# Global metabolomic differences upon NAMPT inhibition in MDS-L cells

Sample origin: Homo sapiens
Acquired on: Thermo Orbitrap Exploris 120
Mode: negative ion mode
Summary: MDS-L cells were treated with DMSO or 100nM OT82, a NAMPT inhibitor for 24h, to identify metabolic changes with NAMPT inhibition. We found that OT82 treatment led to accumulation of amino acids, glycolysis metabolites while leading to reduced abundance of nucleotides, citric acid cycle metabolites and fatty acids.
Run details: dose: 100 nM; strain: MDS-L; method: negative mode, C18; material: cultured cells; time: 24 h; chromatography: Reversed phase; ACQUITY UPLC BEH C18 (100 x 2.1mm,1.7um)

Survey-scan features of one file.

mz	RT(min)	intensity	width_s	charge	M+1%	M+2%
313.078	2.80	4.9e4	3	-	-	-
102.957	2.80	4.5e4	7	-	-	-
355.264	2.80	4.2e4	1	-	-	-
361.236	2.80	4.2e4	1	-	-	-
307.195	2.80	3.8e4	4	-	-	-
654.462	2.80	3.5e4	2	-	-	-
239.060	2.80	1.2e5	2	-	-	-
285.083	2.80	6.2e4	2	-	-	-
223.028	2.80	6.1e4	2	-	-	-
329.249	2.80	4.4e4	2	-	-	-
345.155	2.80	4.3e4	12	-	-	-
162.866	2.80	4.2e4	1	-	-	-
122.024	2.80	3.6e4	1	-	-	-
595.371	2.80	2.9e4	3	-	-	-
450.297	2.81	4.6e4	17	-	-	-
185.045	2.81	4.2e4	1	-	-	-
311.981	2.81	4.2e4	9	-	-	-
351.221	2.81	3.6e4	3	-	-	-
137.024	2.81	3.6e4	2	-	-	-
113.024	2.81	3.2e4	6	-	-	-
421.148	2.81	3.2e4	2	-	-	-
183.066	2.81	3.1e4	9	-	-	-
239.093	2.81	5.5e4	3	-	-	-
149.945	2.81	4.6e4	14	-	-	-
221.800	2.81	3.4e4	3	-	-	-
317.161	2.81	3.2e4	3	-	-	-
116.946	2.81	2.6e4	4	-	-	-
255.196	2.81	2.6e4	2	-	-	-
243.160	2.82	4.4e4	12	-	-	-
715.609	2.82	4.2e4	2	-	-	-
249.153	2.82	3.9e4	3	-	-	-
731.436	2.82	3.1e4	3	-	-	-
136.991	2.82	4.2e4	36	-	-	-
649.490	2.82	3.8e4	1	-	-	-
233.103	2.82	3.0e4	2	-	-	-
143.021	2.82	3.0e4	6	-	-	-
146.908	2.82	2.8e4	5	-	-	-
369.268	2.82	2.6e4	3	-	-	-
387.293	2.83	5.1e4	8	-	-	-
616.357	2.83	4.2e4	9	-	-	-
321.211	2.83	4.0e4	19	-	-	-
211.061	2.83	3.4e4	2	-	-	-
249.078	2.83	3.3e4	4	-	-	-
206.960	2.83	3.3e4	3	-	-	-
301.166	2.83	3.2e4	3	-	-	-
302.073	2.83	3.0e4	2	-	-	-
367.215	2.83	2.9e4	2	-	-	-
161.936	2.83	2.8e4	4	-	-	-
327.191	2.83	2.5e4	2	-	-	-
201.040	2.83	3.6e4	8	-	-	-
540.271	2.83	3.4e4	1	-	-	-
79.018	2.83	3.4e4	2	-	-	-
173.118	2.83	2.7e4	2	-	-	-
158.082	2.83	3.5e4	2	-	-	-
139.007	2.83	2.5e4	2	-	-	-
157.872	2.84	4.1e4	5	-	-	-
313.129	2.84	3.8e4	9	-	-	-
819.595	2.84	3.3e4	2	-	-	-
211.988	2.84	3.4e4	3	-	-	-
145.027	2.84	2.9e4	5	-	-	-
359.171	2.84	2.5e4	2	-	-	-
299.259	2.85	9.7e4	3	-	-	-
596.348	2.85	6.4e4	5	-	-	-
249.153	2.85	4.5e4	6	-	-	-
68.002	2.85	4.0e4	6	-	-	-
122.024	2.85	3.1e4	1	-	-	-
789.548	2.85	2.9e4	2	-	-	-
211.134	2.85	2.7e4	2	-	-	-
103.957	2.85	2.6e4	3	-	-	-
365.247	2.85	1.4e5	2	1	29	-
354.204	2.85	4.5e4	9	-	-	-
180.957	2.85	3.3e4	4	-	-	-
145.087	2.85	2.9e4	2	-	-	-
495.318	2.86	4.1e4	7	-	-	-
158.911	2.86	4.0e4	5	-	-	-
257.139	2.86	3.4e4	12	-	-	-
269.103	2.86	2.9e4	2	-	-	-
74.025	2.86	2.8e4	2	-	-	-
433.335	2.86	4.9e4	4	-	-	-
289.129	2.86	4.6e4	15	-	-	-
451.291	2.86	4.3e4	14	-	-	-
329.124	2.86	3.9e4	5	-	-	-
73.030	2.86	3.9e4	5	-	-	-
79.030	2.86	3.5e4	6	-	-	-
84.009	2.86	3.4e4	8	-	-	-
121.039	2.86	3.3e4	4	-	-	-
289.093	2.86	3.3e4	2	-	-	-
202.906	2.86	3.2e4	2	-	-	-
542.301	2.86	3.0e4	3	-	-	-
203.074	2.86	2.9e4	2	-	-	-
731.436	2.86	2.7e4	1	-	-	-
571.513	2.87	3.7e5	2	1	38	-
136.863	2.87	2.7e5	35	-	-	-
242.221	2.87	2.0e5	2	-	-	-
535.413	2.87	1.1e5	4	-	-	-
323.220	2.87	9.7e4	2	-	-	-
481.302	2.87	5.8e4	4	-	-	-
339.327	2.87	5.5e4	7	-	-	-
242.176	2.87	5.2e4	20	-	-	-
196.029	2.87	5.1e4	27	-	-	-
487.268	2.87	4.2e4	7	-	-	-
189.077	2.87	3.6e4	14	-	-	-
272.971	2.87	3.3e4	2	-	-	-
486.273	2.87	2.6e4	3	-	-	-
501.398	2.87	4.3e4	11	-	-	-
128.942	2.87	4.1e4	16	-	-	-
366.222	2.87	3.8e4	4	-	-	-
112.999	2.87	3.0e4	5	-	-	-
213.113	2.87	2.8e4	1	-	-	-
305.249	2.87	1.0e5	2	-	-	-
793.580	2.87	4.1e4	10	-	-	-
121.016	2.87	3.0e4	2	-	-	-
569.329	2.88	7.6e4	5	-	-	-
524.277	2.88	5.3e4	1	-	-	-
241.996	2.88	5.2e4	2	-	-	-
147.019	2.88	4.9e4	7	-	-	-
479.356	2.88	4.7e4	4	-	-	-
329.161	2.88	4.2e4	4	-	-	-
466.310	2.88	3.6e4	2	-	-	-
169.087	2.88	3.3e4	9	-	-	-
475.382	2.88	2.5e4	2	-	-	-
96.009	2.88	4.5e4	13	-	-	-
715.610	2.88	4.1e4	2	-	-	-
117.020	2.88	3.4e4	10	-	-	-
295.175	2.88	3.0e4	2	-	-	-
118.016	2.89	9.6e4	13	-	-	-
75.009	2.89	4.9e4	7	-	-	-
249.078	2.89	3.6e4	2	-	-	-
220.968	2.89	3.4e4	5	-	-	-
257.067	2.89	3.3e4	12	-	-	-
116.964	2.89	3.2e4	9	-	-	-
299.114	2.89	2.8e4	4	-	-	-
729.265	2.89	2.5e4	2	-	-	-
146.908	2.89	2.9e4	2	-	-	-
307.096	2.89	2.9e4	2	-	-	-
365.343	2.90	9.7e4	6	-	-	-
225.113	2.90	3.8e4	3	-	-	-
395.293	2.90	3.3e4	2	-	-	-
287.150	2.90	2.6e4	2	-	-	-
138.860	2.90	8.1e4	2	-	-	-
612.331	2.90	3.4e4	1	-	-	-
285.207	2.90	2.9e4	3	-	-	-
116.946	2.90	2.7e4	2	-	-	-
285.134	2.91	3.4e4	6	-	-	-
255.197	2.91	2.7e4	2	-	-	-
171.832	2.91	4.8e4	4	-	-	-
161.936	2.91	2.6e4	3	-	-	-
126.905	2.92	6.4e4	2	-	-	-
66.018	2.92	4.9e4	3	-	-	-
173.118	2.92	3.1e4	11	-	-	-
779.571	2.92	3.0e4	6	-	-	-
143.991	2.92	1.9e5	37	-	-	-
381.337	2.92	8.1e4	3	-	-	-
240.081	2.92	5.3e4	22	-	-	-
185.045	2.92	4.4e4	6	-	-	-
888.568	2.92	3.2e4	8	-	-	-
95.025	2.92	2.9e4	6	-	-	-
275.150	2.92	2.7e4	3	-	-	-
399.097	2.92	4.4e4	2	-	-	-
819.595	2.92	3.6e4	9	-	-	-
538.387	2.92	3.3e4	8	-	-	-
597.350	2.92	2.7e4	2	-	-	-
500.278	2.93	1.0e5	9	1	34	-
680.478	2.93	5.2e4	12	-	-	-
146.962	2.93	4.4e4	5	-	-	-
366.346	2.93	4.1e4	2	-	-	-
227.074	2.93	3.9e4	11	-	-	-
269.103	2.93	3.8e4	3	-	-	-
143.021	2.93	3.3e4	4	-	-	-
313.175	2.93	3.3e4	2	-	-	-
219.087	2.93	3.1e4	3	-	-	-
202.970	2.93	2.9e4	2	-	-	-
561.438	2.93	2.8e4	3	-	-	-
351.221	2.93	2.7e4	3	-	-	-
116.972	2.93	2.0e5	51	-	-	-
764.523	2.93	3.9e4	22	-	-	-
121.016	2.93	3.3e4	2	-	-	-
220.968	2.93	3.2e4	3	-	-	-
180.957	2.93	3.1e4	3	-	-	-
79.018	2.93	3.0e4	2	-	-	-
99.008	2.93	2.7e4	7	-	-	-
536.407	2.94	5.2e4	3	-	-	-
239.093	2.94	4.3e4	5	-	-	-
137.024	2.94	3.8e4	2	-	-	-
595.372	2.94	3.2e4	2	-	-	-
305.249	2.95	9.9e4	2	-	-	-
163.040	2.95	6.1e4	2	-	-	-
738.507	2.95	4.1e4	6	-	-	-
759.509	2.95	2.9e4	2	-	-	-
249.078	2.95	3.6e4	2	-	-	-
185.028	2.96	2.6e4	2	-	-	-
331.264	2.96	2.2e5	2	1	21	-
704.569	2.96	5.8e4	8	-	-	-
285.098	2.96	4.2e4	4	-	-	-
261.098	2.96	4.0e4	4	-	-	-
181.014	2.96	3.9e4	10	-	-	-
654.462	2.96	3.5e4	5	-	-	-
329.160	2.96	2.7e4	2	-	-	-
303.145	2.96	2.6e4	3	-	-	-
202.906	2.96	4.8e4	6	-	-	-
99.045	2.96	4.6e4	3	-	-	-
66.018	2.96	4.1e4	8	-	-	-
289.093	2.96	3.8e4	2	-	-	-
254.852	2.96	3.7e4	7	-	-	-
202.958	2.96	3.5e4	2	-	-	-
316.779	2.96	3.1e4	2	-	-	-
211.988	2.96	3.1e4	4	-	-	-
128.933	2.97	4.3e4	3	-	-	-
513.365	2.97	4.1e4	4	-	-	-
137.941	2.97	3.0e4	2	-	-	-
597.529	2.97	1.2e5	3	1	44	-
223.020	2.97	8.5e4	3	-	-	-
121.944	2.97	5.4e4	7	-	-	-
141.924	2.97	4.8e4	19	-	-	-
249.985	2.97	4.6e4	18	-	-	-
349.236	2.97	3.7e4	2	-	-	-
185.045	2.97	3.7e4	3	-	-	-
850.490	2.97	3.6e4	3	-	-	-
68.002	2.97	3.6e4	2	-	-	-
285.134	2.97	3.1e4	6	-	-	-
155.002	2.98	3.8e5	63	-	-	-
538.377	2.98	4.5e4	8	-	-	-
515.282	2.98	3.7e4	6	-	-	-
162.866	2.98	3.5e4	7	-	-	-
210.044	2.98	3.4e4	5	-	-	-
116.894	2.98	3.2e4	11	-	-	-
116.905	2.98	3.2e4	2	-	-	-
115.950	2.98	3.0e4	2	-	-	-
612.331	2.98	2.7e4	2	-	-	-
99.926	2.98	3.0e5	20	-	-	-
393.296	2.98	8.1e4	19	-	-	-
551.363	2.98	5.3e4	8	-	-	-
71.014	2.98	4.3e4	7	-	-	-
217.108	2.98	4.0e4	15	-	-	-
169.087	2.98	3.4e4	9	-	-	-
95.025	2.98	3.2e4	2	-	-	-
146.908	2.98	3.1e4	2	-	-	-
513.355	2.98	2.9e4	4	-	-	-
257.067	2.98	2.8e4	3	-	-	-
338.761	2.98	2.8e4	2	-	-	-
403.289	2.98	2.5e4	5	-	-	-
119.933	2.99	8.1e4	14	-	-	-
135.945	2.99	5.7e4	4	-	-	-
442.266	2.99	4.1e4	2	-	-	-
158.082	2.99	3.5e4	6	-	-	-
247.082	2.99	3.3e4	4	-	-	-
303.109	2.99	3.2e4	4	-	-	-
705.572	2.99	3.1e4	4	-	-	-
145.087	2.99	3.1e4	4	-	-	-
571.326	2.99	2.8e4	6	-	-	-
563.248	2.99	2.5e4	4	-	-	-
311.296	2.99	2.9e5	4	-	-	-
512.362	2.99	2.1e5	86	-	-	-
198.932	2.99	1.4e5	22	-	-	-
473.283	2.99	6.9e4	1	-	-	-
341.270	2.99	5.4e4	1	-	-	-
199.170	2.99	4.6e4	2	-	-	-
345.155	2.99	4.6e4	5	-	-	-
136.893	2.99	4.3e4	3	-	-	-
509.261	2.99	4.2e4	4	-	-	-
320.190	2.99	4.1e4	10	-	-	-
96.009	2.99	4.0e4	14	-	-	-
158.912	2.99	3.8e4	2	-	-	-
421.148	2.99	3.8e4	13	-	-	-
207.012	2.99	3.8e4	5	-	-	-
237.099	2.99	3.6e4	14	-	-	-
249.153	2.99	3.4e4	6	-	-	-
176.884	3.00	5.2e4	9	-	-	-
122.976	3.00	4.7e4	22	-	-	-
187.134	3.00	3.1e4	3	-	-	-
888.568	3.00	3.1e4	2	-	-	-
479.356	3.00	2.8e4	7	-	-	-
312.299	3.01	6.1e4	4	-	-	-
701.539	3.01	4.2e4	4	-	-	-
536.406	3.01	4.1e4	5	-	-	-
157.872	3.01	3.8e4	3	-	-	-
275.114	3.01	3.6e4	9	-	-	-
391.289	3.01	3.4e4	2	-	-	-
166.023	3.01	3.2e4	6	-	-	-
183.066	3.01	3.1e4	4	-	-	-
180.957	3.01	2.8e4	2	-	-	-
171.832	3.01	5.8e4	2	-	-	-
227.129	3.01	3.3e4	5	-	-	-
196.843	3.01	3.2e4	3	-	-	-
122.024	3.01	3.7e4	9	-	-	-
343.886	3.01	3.6e4	6	-	-	-
138.020	3.01	3.0e4	4	-	-	-
99.926	3.02	3.1e5	7	-	-	-
102.957	3.02	5.0e4	5	-	-	-
129.976	3.02	3.6e4	2	-	-	-
289.093	3.02	3.2e4	2	-	-	-
156.001	3.02	2.9e4	4	-	-	-
116.908	3.02	2.9e4	3	-	-	-
185.028	3.02	2.8e4	2	-	-	-
216.096	3.02	2.6e4	1	-	-	-
241.996	3.02	6.0e4	6	-	-	-
338.315	3.02	4.3e4	3	-	-	-
371.138	3.02	3.2e4	3	-	-	-
337.311	3.03	1.0e5	4	-	-	-
189.077	3.03	3.7e4	2	-	-	-
366.222	3.03	3.5e4	5	-	-	-
417.211	3.03	3.3e4	2	-	-	-
220.968	3.03	3.0e4	2	-	-	-
184.916	3.04	2.8e4	3	-	-	-
513.355	3.05	4.5e4	5	-	-	-
68.002	3.05	3.6e4	3	-	-	-
136.027	3.05	3.4e4	2	-	-	-
181.018	3.05	3.4e4	2	-	-	-
215.033	3.05	2.6e4	2	-	-	-
79.030	3.05	2.6e4	1	-	-	-
317.161	3.05	4.0e4	7	-	-	-
395.293	3.05	3.6e4	2	-	-	-
315.181	3.05	3.1e4	6	-	-	-
285.098	3.05	3.8e4	3	-	-	-
79.018	3.05	3.4e4	5	-	-	-
243.917	3.05	3.1e4	3	-	-	-
246.106	3.05	2.8e4	4	-	-	-
242.176	3.06	5.2e4	3	-	-	-
239.060	3.06	3.9e4	10	-	-	-
182.989	3.06	3.4e4	5	-	-	-
113.024	3.06	3.3e4	3	-	-	-
316.779	3.06	3.0e4	4	-	-	-
155.035	3.06	2.9e4	4	-	-	-
160.868	3.06	7.2e4	2	-	-	-
324.224	3.06	4.6e4	1	-	-	-
663.506	3.06	4.6e4	2	-	-	-
315.145	3.06	3.9e4	8	-	-	-
345.028	3.06	3.8e4	4	-	-	-
303.109	3.06	3.7e4	4	-	-	-
731.436	3.06	3.1e4	2	-	-	-
392.284	3.06	2.7e4	2	-	-	-
116.946	3.06	2.5e4	2	-	-	-
261.098	3.07	4.2e4	17	-	-	-
654.441	3.07	3.7e4	5	-	-	-
128.933	3.07	3.6e4	7	-	-	-
247.119	3.07	3.1e4	2	-	-	-
538.387	3.07	3.0e4	2	-	-	-
307.095	3.07	2.6e4	4	-	-	-
533.455	3.07	3.6e5	2	1	41	-
313.192	3.07	2.3e5	3	1	20	24
301.238	3.07	1.4e5	2	-	-	-
146.035	3.07	7.8e4	8	-	-	-
355.158	3.07	6.5e4	2	-	-	-
345.155	3.07	5.0e4	3	-	-	-
231.051	3.07	4.8e4	6	-	-	-
83.050	3.07	4.1e4	2	-	-	-
395.151	3.08	2.1e5	3	1	19	-
323.220	3.08	1.8e5	3	-	-	-
340.211	3.08	1.3e5	2	1	22	-
561.438	3.08	1.1e5	3	-	-	-
241.072	3.08	7.8e4	5	-	-	-
171.832	3.08	6.5e4	3	-	-	-
614.563	3.08	6.4e4	3	-	-	-
279.164	3.08	6.3e4	4	-	-	-
157.872	3.08	5.4e4	2	-	-	-
572.482	3.08	5.3e4	3	-	-	-
291.210	3.08	5.3e4	2	-	-	-
171.030	3.08	4.8e4	9	-	-	-
468.282	3.08	4.8e4	3	-	-	-
116.944	3.08	4.6e4	2	-	-	-
487.268	3.08	4.6e4	7	-	-	-
738.508	3.08	3.9e4	3	-	-	-
162.866	3.08	3.6e4	6	-	-	-
249.078	3.08	3.3e4	2	-	-	-
116.910	3.08	3.1e4	9	-	-	-
211.988	3.08	3.1e4	6	-	-	-
367.215	3.08	2.7e4	7	-	-	-
495.318	3.08	1.7e5	2	-	-	-
158.871	3.08	1.5e5	6	-	-	-
807.603	3.08	7.2e4	2	1	68	-
789.592	3.08	6.2e4	2	-	-	-
588.528	3.08	5.1e4	2	-	-	-
443.260	3.08	4.8e4	8	-	-	-
156.997	3.08	4.6e4	20	-	-	-
353.210	3.08	4.5e4	2	-	-	-
571.326	3.08	4.4e4	2	-	-	-
399.975	3.08	3.8e4	16	-	-	-
419.239	3.08	3.3e4	4	-	-	-
515.282	3.08	3.1e4	5	-	-	-
227.056	3.08	3.0e4	2	-	-	-
271.082	3.09	7.0e4	4	-	-	-
654.461	3.09	3.5e4	5	-	-	-
397.254	3.09	3.0e4	6	-	-	-
167.837	3.09	1.6e5	15	-	-	-
115.004	3.09	5.5e4	26	-	-	-
116.946	3.09	4.4e4	2	-	-	-
122.976	3.09	4.4e4	22	-	-	-
185.045	3.09	4.3e4	5	-	-	-
158.912	3.09	4.1e4	10	-	-	-
257.067	3.09	3.9e4	8	-	-	-
115.076	3.09	2.6e4	3	-	-	-
199.098	3.10	4.1e4	25	-	-	-
189.077	3.10	3.2e4	2	-	-	-
395.293	3.10	3.1e4	13	-	-	-
299.114	3.10	2.9e4	10	-	-	-
559.471	3.10	5.2e4	2	-	-	-
116.950	3.10	4.0e4	3	-	-	-
306.201	3.10	4.0e4	3	-	-	-
211.061	3.10	3.5e4	6	-	-	-
182.989	3.10	3.3e4	1	-	-	-
